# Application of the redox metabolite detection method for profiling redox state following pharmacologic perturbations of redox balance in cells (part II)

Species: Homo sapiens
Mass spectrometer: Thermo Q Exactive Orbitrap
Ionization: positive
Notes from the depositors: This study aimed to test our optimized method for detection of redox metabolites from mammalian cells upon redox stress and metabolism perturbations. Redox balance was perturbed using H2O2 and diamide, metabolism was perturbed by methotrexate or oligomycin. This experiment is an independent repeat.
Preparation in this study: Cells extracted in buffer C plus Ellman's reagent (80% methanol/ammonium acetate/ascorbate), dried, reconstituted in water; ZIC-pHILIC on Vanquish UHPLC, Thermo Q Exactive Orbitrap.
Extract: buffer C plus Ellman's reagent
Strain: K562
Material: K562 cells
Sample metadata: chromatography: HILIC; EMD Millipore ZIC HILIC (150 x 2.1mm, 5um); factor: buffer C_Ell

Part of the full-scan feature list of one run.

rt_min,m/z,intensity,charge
10.66,220.133,7.0e4,-
10.66,200.032,6.8e4,-
10.66,275.934,6.5e4,-
10.66,120.055,5.8e4,-
10.66,211.169,4.9e4,-
10.69,438.841,8.3e5,-
10.69,416.860,8.0e5,-
10.69,306.094,3.8e5,-
10.69,218.124,2.6e5,-
10.69,240.924,2.0e5,-
10.69,288.083,1.9e5,-
10.69,313.143,1.5e5,-
10.69,260.052,1.2e5,-
10.69,658.740,1.1e5,-
10.69,350.071,1.1e5,-
10.69,267.038,1.0e5,-
10.69,382.958,1.0e5,-
10.69,482.805,9.0e4,-
10.69,550.820,8.8e4,-
10.69,373.911,8.1e4,-
10.69,156.029,8.1e4,-
10.69,951.154,7.4e4,-
10.69,280.103,5.5e4,-
10.69,136.931,5.2e4,-
10.69,155.106,5.0e4,-
10.73,245.056,8.7e5,-
10.73,271.041,5.2e5,-
10.73,460.823,4.1e5,-
10.73,357.055,3.7e5,-
10.73,184.081,2.8e5,-
10.73,174.039,2.4e5,-
10.73,196.961,1.7e5,-
10.73,339.344,1.7e5,-
10.73,134.027,1.6e5,-
10.73,638.926,1.3e5,-
10.73,504.963,1.2e5,-
10.73,433.886,1.2e5,-
10.73,700.917,1.1e5,-
10.73,278.994,1.1e5,-
10.73,376.970,9.2e4,-
10.73,120.966,9.1e4,-
10.73,404.940,9.1e4,-
10.73,602.941,8.5e4,-
10.73,293.097,7.8e4,-
10.73,287.221,6.4e4,-
10.73,194.065,5.9e4,-
10.73,280.989,5.9e4,-
10.76,248.087,5.3e5,-
10.76,482.996,5.0e5,-
10.76,430.861,4.8e5,-
10.76,500.022,4.6e5,1
10.76,109.028,4.5e5,-
10.76,184.065,3.8e5,-
10.76,184.065,3.5e5,-
10.76,414.883,3.2e5,-
10.76,452.843,1.7e5,-
10.76,358.875,1.7e5,-
10.76,256.927,1.6e5,-
10.76,233.113,1.4e5,-
10.76,212.084,1.4e5,-
10.76,207.005,1.3e5,-
10.76,368.063,1.3e5,-
10.76,504.978,1.2e5,-
10.76,250.055,1.2e5,-
10.76,528.838,1.2e5,-
10.76,414.005,1.1e5,-
10.76,280.065,1.0e5,-
10.76,252.997,9.1e4,-
10.76,259.113,6.9e4,-
10.76,409.182,6.9e4,-
10.76,274.091,6.6e4,-
10.76,667.119,5.7e4,-
10.80,184.048,5.2e5,-
10.80,389.131,3.4e5,-
10.80,192.050,3.0e5,-
10.80,854.120,2.9e5,-
10.80,226.128,2.4e5,-
10.80,171.005,1.9e5,-
10.80,402.977,1.8e5,-
10.80,512.948,1.5e5,-
10.80,414.971,1.5e5,-
10.80,192.987,1.4e5,-
10.80,212.104,1.3e5,-
10.80,494.937,1.2e5,-
10.80,240.026,1.1e5,-
10.80,148.080,1.1e5,-
10.80,260.196,1.0e5,-
10.80,416.872,9.9e4,-
10.80,337.030,9.2e4,-
10.80,81.033,9.1e4,-
10.80,193.133,7.6e4,-
10.80,172.152,7.6e4,-
10.80,154.086,6.7e4,-
10.80,223.086,6.2e4,-
10.80,732.550,5.5e4,-
10.84,181.070,1.0e6,-
10.84,214.090,9.6e5,1
10.84,324.058,7.5e5,-
10.84,104.070,6.7e5,-
10.84,120.065,6.4e5,-
10.84,225.015,4.9e5,-
10.84,231.011,3.8e5,-
10.84,184.081,3.7e5,-
10.84,133.061,3.2e5,-
10.84,127.039,2.8e5,-
10.84,277.055,2.6e5,-
10.84,170.057,2.0e5,-
10.84,210.061,2.0e5,-
10.84,145.049,2.0e5,-
10.84,194.117,1.9e5,-
10.84,298.992,1.7e5,-
10.84,746.097,1.7e5,-
10.84,212.105,1.5e5,-
10.84,163.060,1.5e5,-
10.84,233.026,1.4e5,-
10.84,543.048,1.3e5,-
10.84,230.042,1.3e5,-
10.84,86.060,1.3e5,-
10.84,182.081,1.2e5,-
10.84,247.047,1.2e5,-
10.84,190.034,1.2e5,-
10.84,74.060,9.5e4,-
10.84,190.071,9.4e4,-
10.84,391.283,9.1e4,-
10.84,140.011,8.3e4,-
10.84,150.055,8.2e4,-
10.84,231.061,7.1e4,-
10.84,158.081,6.5e4,-
10.84,114.055,5.4e4,-
10.87,313.029,5.8e5,-
10.87,219.005,4.4e5,-
10.87,132.065,3.5e5,-
10.87,237.015,2.8e5,-
10.87,360.139,2.2e5,-
10.87,299.037,1.8e5,-
10.87,747.907,1.7e5,-
10.87,768.030,1.7e5,-
10.87,212.083,1.6e5,-
10.87,951.041,1.4e5,-
10.87,329.074,1.3e5,-
10.87,213.094,1.1e5,-
10.87,839.879,1.1e5,-
10.87,295.149,1.1e5,-
10.87,334.089,9.2e4,-
10.87,166.086,8.9e4,-
10.87,414.059,8.6e4,-
10.87,160.042,7.5e4,-
10.87,290.123,7.5e4,-
10.87,205.154,7.4e4,-
10.87,308.090,6.9e4,-
10.87,316.993,5.8e4,-
10.91,725.924,6.8e5,1
10.91,741.902,2.7e5,-
10.91,322.112,2.5e5,-
10.91,205.081,2.3e5,-
10.91,214.099,1.9e5,-
10.91,318.081,1.6e5,-
10.91,260.043,1.5e5,-
10.91,100.076,7.3e4,-
10.91,244.066,7.0e4,-
10.91,261.242,5.7e4,-
10.91,798.039,5.3e4,-
10.94,397.164,9.9e5,1
10.94,627.948,8.7e5,1
10.94,710.034,5.0e5,1
10.94,184.082,2.4e5,-
10.94,336.104,1.6e5,-
10.94,948.457,1.3e5,-
10.94,396.091,1.2e5,-
10.94,328.011,1.1e5,-
10.94,823.986,8.1e4,-
10.94,248.076,7.3e4,-
10.94,364.099,6.9e4,-
10.98,337.171,9.4e5,1
10.98,139.018,8.3e4,-
10.98,261.071,7.0e4,-
10.98,119.035,6.3e4,-
10.98,113.107,6.0e4,-
10.98,136.931,5.4e4,-
11.02,545.949,5.6e5,1
11.02,586.975,2.8e5,-
11.02,137.065,2.7e5,-
11.02,643.925,2.0e5,-
11.02,553.060,1.7e5,-
11.02,212.106,1.6e5,-
11.02,567.969,1.2e5,-
11.02,208.169,1.2e5,-
11.02,177.957,9.6e4,-
11.02,560.924,9.1e4,-
11.02,525.029,8.7e4,-
11.02,251.185,8.6e4,-
11.02,935.029,7.6e4,-
11.02,163.075,7.5e4,-
11.02,551.952,7.4e4,-
11.02,126.999,6.8e4,-
11.02,762.590,5.2e4,-
11.05,338.341,6.1e5,-
11.05,262.050,3.7e5,-
11.05,546.999,3.0e5,1
11.05,97.991,2.3e5,-
11.05,313.175,1.2e5,-
11.05,948.707,1.2e5,-
11.05,266.088,1.2e5,-
11.05,244.190,1.1e5,-
11.05,281.098,1.1e5,-
11.05,359.084,9.8e4,-
11.05,491.089,8.1e4,-
11.05,172.097,6.7e4,-
11.05,399.249,6.5e4,-
11.05,649.930,6.5e4,-
11.05,787.601,6.3e4,-
11.05,532.383,6.3e4,-
11.05,186.016,6.1e4,-
11.05,388.181,5.8e4,-
11.05,220.117,5.5e4,-
11.05,203.006,5.5e4,-
11.05,178.122,5.0e4,-
11.09,298.114,5.6e5,1
11.09,912.004,5.5e5,1
11.09,97.029,2.8e5,-
11.09,176.037,2.5e5,-
11.09,212.086,1.5e5,-
11.09,304.050,1.1e5,-
11.09,97.027,1.1e5,-
11.09,307.032,1.1e5,-
11.09,137.059,9.8e4,-
11.09,346.124,9.5e4,-
11.09,274.014,8.7e4,-
11.09,832.036,6.4e4,-
11.09,247.093,6.3e4,-
11.09,129.066,5.9e4,-
11.09,488.357,5.9e4,-
11.09,150.026,5.8e4,-
11.09,178.950,5.7e4,-
11.09,436.341,5.6e4,-
11.09,933.979,5.5e4,-
11.09,605.010,5.3e4,-
11.09,313.066,4.9e4,-
11.09,128.070,4.6e4,-
11.12,567.061,4.7e5,1
11.12,809.009,3.0e5,1
11.12,226.055,2.9e5,-
11.12,184.064,2.2e5,-
11.12,274.971,1.2e5,-
11.12,292.981,1.1e5,-
11.12,502.986,9.7e4,-
11.12,737.992,8.7e4,-
11.12,404.981,7.1e4,-
11.12,319.113,7.0e4,-
11.12,383.217,6.8e4,-
11.12,174.127,5.4e4,-
11.12,284.098,5.1e4,-
11.12,120.081,4.8e4,-
11.12,434.333,4.7e4,-
11.12,290.268,4.5e4,-
11.16,589.043,9.4e5,1
11.16,426.991,1.9e5,-
11.16,268.103,1.9e5,-
11.16,611.024,1.7e5,-
11.16,212.084,1.7e5,-
11.16,139.050,9.7e4,-
11.16,366.115,8.5e4,-
11.16,220.133,8.0e4,-
11.16,154.086,8.0e4,-
11.16,612.118,7.0e4,-
11.16,131.162,6.2e4,-
11.16,172.133,6.1e4,-
11.16,753.969,5.8e4,-
11.16,309.165,5.7e4,-
11.16,365.206,5.2e4,-
11.16,195.977,4.9e4,-
11.16,399.346,4.8e4,-
11.20,529.985,7.6e5,-
11.20,744.081,4.6e5,1
11.20,190.107,3.9e5,-
11.20,538.083,3.2e5,-
11.20,191.066,2.4e5,-
11.20,372.544,2.3e5,-
11.20,364.064,1.9e5,-
11.20,231.011,1.8e5,-
11.20,282.096,1.2e5,-
11.20,285.199,1.2e5,-
11.20,254.086,1.1e5,-
11.20,139.123,8.4e4,-
11.20,253.102,7.3e4,-
11.20,158.081,4.9e4,-
11.20,207.159,4.6e4,-
11.20,152.056,4.5e4,-
11.23,300.107,7.2e5,1
11.23,343.039,2.6e5,-
11.23,551.967,1.4e5,-
11.23,172.060,8.1e4,-
11.23,321.057,7.4e4,-
11.23,130.086,6.8e4,-
11.23,259.113,5.8e4,-
11.23,250.187,5.6e4,-
11.23,532.384,5.2e4,-
11.23,684.200,4.9e4,-
11.27,306.094,3.7e5,-
11.27,233.124,1.8e5,-
11.27,665.038,1.3e5,-
11.27,334.123,9.3e4,-
11.27,177.091,4.9e4,-
11.27,227.175,4.6e4,-
11.31,261.036,9.7e5,-
11.31,278.063,4.7e5,-
11.31,768.031,2.4e5,-
11.31,333.057,2.0e5,-
11.31,431.102,9.5e4,-
11.31,811.993,9.0e4,-
11.31,298.052,8.2e4,-
11.31,109.028,8.1e4,-
11.31,464.372,7.3e4,-
11.31,364.099,7.2e4,-
11.31,488.163,7.2e4,-
11.31,503.056,6.9e4,-
11.31,849.071,6.4e4,-
11.31,475.203,6.2e4,-
11.31,90.091,5.8e4,-
11.31,409.183,5.6e4,-
11.31,145.049,5.3e4,-
11.31,198.127,5.2e4,-
11.31,447.346,4.8e4,-
11.31,111.055,4.7e4,-
11.31,177.113,4.5e4,-
11.31,143.106,4.5e4,-
11.34,243.026,9.4e5,1
11.34,207.005,6.8e5,1
11.34,449.076,5.9e5,1
11.34,521.066,3.5e5,-
11.34,631.169,3.4e5,-
11.34,408.160,2.9e5,-
11.34,543.048,2.7e5,-
11.34,343.053,2.4e5,-
11.34,790.012,2.2e5,-
11.34,287.087,2.1e5,-
11.34,587.109,1.9e5,-
11.34,402.977,1.8e5,-
11.34,378.186,1.4e5,-
11.34,325.143,9.6e4,-
11.34,158.044,9.2e4,-
11.34,177.050,9.1e4,-
11.34,565.030,8.7e4,-
11.34,538.163,7.7e4,-
11.34,362.119,5.8e4,-
11.34,221.149,5.4e4,-
11.34,269.076,5.3e4,-
11.34,169.122,5.1e4,-
11.34,415.210,5.0e4,-
11.34,611.183,4.5e4,-
11.38,305.000,1.6e5,-
11.38,298.992,9.3e4,-
11.38,260.052,7.7e4,-
11.38,471.058,5.8e4,-
11.38,193.133,4.8e4,-
11.41,484.276,6.3e5,1
11.41,140.995,1.7e5,-
11.41,391.043,1.4e5,-
11.41,351.068,6.2e4,-
11.41,153.091,5.2e4,-
11.45,746.097,7.8e5,1
11.45,370.073,4.5e5,1
11.45,187.000,4.3e5,-
11.45,208.982,2.1e5,-
11.45,243.073,2.1e5,-
11.45,768.078,1.5e5,-
11.45,204.147,1.0e5,-
11.45,373.049,8.1e4,-
11.45,450.018,7.9e4,-
11.45,184.065,7.1e4,-
11.45,530.988,5.6e4,-
11.45,265.179,5.6e4,-
11.45,220.117,5.2e4,-
11.45,663.451,5.1e4,-
11.45,121.039,4.6e4,-
11.49,442.146,5.4e5,1
11.49,404.024,2.8e5,-
11.49,290.145,1.8e5,-
11.49,295.093,1.5e5,-
11.49,230.964,1.0e5,-
11.49,373.552,8.3e4,-
11.49,291.081,6.5e4,-
11.49,265.055,5.5e4,-
11.49,384.402,5.1e4,-
11.49,299.084,5.0e4,-
11.52,304.161,3.3e5,-
11.52,263.087,1.6e5,-
11.52,252.992,1.4e5,-
11.52,464.128,1.1e5,-
11.52,212.105,7.8e4,-
11.52,336.139,6.4e4,-
11.52,172.169,6.0e4,-
11.52,177.957,5.5e4,-
11.56,181.008,1.5e5,-
11.56,747.907,8.9e4,-
11.56,372.951,7.9e4,-
11.56,426.006,7.1e4,-
11.56,147.113,6.5e4,-
11.56,649.937,5.8e4,-
11.56,219.195,5.8e4,-
